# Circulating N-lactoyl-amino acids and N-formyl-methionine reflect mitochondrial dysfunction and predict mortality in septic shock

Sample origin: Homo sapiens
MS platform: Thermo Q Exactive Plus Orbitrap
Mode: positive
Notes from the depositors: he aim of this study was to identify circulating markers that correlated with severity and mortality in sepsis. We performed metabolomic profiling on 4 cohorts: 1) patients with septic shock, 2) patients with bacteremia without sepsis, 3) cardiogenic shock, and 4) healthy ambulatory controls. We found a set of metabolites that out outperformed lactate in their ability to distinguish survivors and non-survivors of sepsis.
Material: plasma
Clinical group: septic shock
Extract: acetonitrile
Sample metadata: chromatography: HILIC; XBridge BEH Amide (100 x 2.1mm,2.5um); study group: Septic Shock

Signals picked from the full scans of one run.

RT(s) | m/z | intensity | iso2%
225 | 534.196 | 1.5e5 | -
225 | 190.107 | 1.5e5 | -
225 | 97.065 | 1.3e5 | -
225 | 108.081 | 1.3e5 | -
225 | 111.044 | 1.3e5 | -
225 | 142.086 | 1.1e5 | -
225 | 109.101 | 1.1e5 | -
225 | 153.091 | 1.1e5 | -
225 | 141.066 | 1.0e5 | -
225 | 174.076 | 1.0e5 | -
225 | 178.086 | 9.3e4 | -
225 | 76.039 | 9.2e4 | -
225 | 81.070 | 8.0e4 | -
225 | 211.133 | 7.1e4 | -
225 | 238.099 | 7.0e4 | -
225 | 221.154 | 6.7e4 | -
226 | 113.060 | 1.2e6 | -
226 | 262.111 | 7.7e5 | -
226 | 258.170 | 6.7e5 | -
226 | 256.073 | 6.6e5 | -
226 | 244.100 | 3.8e5 | -
226 | 153.041 | 3.6e5 | -
226 | 125.071 | 3.5e5 | -
226 | 170.970 | 3.5e5 | -
226 | 255.097 | 3.3e5 | -
226 | 123.055 | 2.8e5 | -
226 | 445.595 | 2.6e5 | -
226 | 187.071 | 1.7e5 | -
226 | 174.112 | 1.6e5 | -
226 | 97.076 | 1.5e5 | -
226 | 324.107 | 1.5e5 | -
226 | 294.145 | 1.3e5 | -
226 | 144.982 | 1.3e5 | -
226 | 356.097 | 1.2e5 | -
226 | 340.196 | 1.1e5 | -
226 | 417.165 | 1.1e5 | -
226 | 190.144 | 9.4e4 | -
227 | 271.092 | 7.6e5 | -
227 | 394.172 | 5.6e5 | -
227 | 102.066 | 3.0e5 | -
227 | 229.155 | 2.1e5 | -
227 | 341.134 | 1.9e5 | -
227 | 454.316 | 1.8e5 | -
227 | 238.107 | 1.5e5 | -
227 | 131.058 | 1.5e5 | -
227 | 315.191 | 1.3e5 | -
227 | 202.028 | 1.3e5 | -
227 | 230.102 | 1.2e5 | -
227 | 306.119 | 1.2e5 | -
227 | 148.076 | 1.0e5 | -
227 | 210.076 | 7.1e4 | -
228 | 392.100 | 8.0e5 | -
228 | 193.086 | 6.8e5 | -
228 | 124.087 | 5.8e5 | -
228 | 154.097 | 3.9e5 | -
228 | 254.220 | 3.3e5 | -
228 | 85.028 | 2.7e5 | -
228 | 119.086 | 2.5e5 | -
228 | 184.060 | 2.5e5 | -
228 | 252.125 | 1.9e5 | -
228 | 95.060 | 1.9e5 | -
228 | 128.062 | 1.8e5 | -
228 | 367.138 | 1.4e5 | -
228 | 390.113 | 1.3e5 | -
228 | 268.075 | 1.2e5 | -
228 | 190.050 | 8.6e4 | -
228 | 403.108 | 7.9e4 | -
228 | 126.055 | 6.6e4 | -
229 | 112.076 | 4.2e5 | -
229 | 534.107 | 4.0e5 | 32
229 | 275.106 | 3.9e5 | -
229 | 261.073 | 2.9e5 | -
229 | 262.959 | 2.7e5 | -
229 | 99.055 | 2.4e5 | -
229 | 120.044 | 2.4e5 | -
229 | 388.074 | 2.1e5 | -
229 | 150.112 | 2.0e5 | -
229 | 244.065 | 1.8e5 | -
229 | 98.071 | 1.7e5 | -
229 | 393.223 | 1.4e5 | -
229 | 173.096 | 1.3e5 | -
229 | 189.069 | 1.2e5 | -
229 | 269.059 | 1.1e5 | -
229 | 318.118 | 1.1e5 | -
229 | 84.056 | 9.7e4 | -
229 | 187.096 | 9.6e4 | -
229 | 270.134 | 9.3e4 | -
229 | 287.137 | 9.2e4 | -
229 | 251.075 | 8.4e4 | -
229 | 448.305 | 7.5e4 | -
229 | 430.295 | 7.5e4 | -
229 | 249.021 | 7.2e4 | -
229 | 184.097 | 7.0e4 | -
229 | 317.056 | 6.4e4 | -
229 | 90.055 | 6.2e4 | -
229 | 209.092 | 6.1e4 | -
230 | 146.118 | 4.4e5 | -
230 | 155.070 | 3.7e5 | -
230 | 347.221 | 3.0e5 | -
230 | 246.043 | 2.5e5 | -
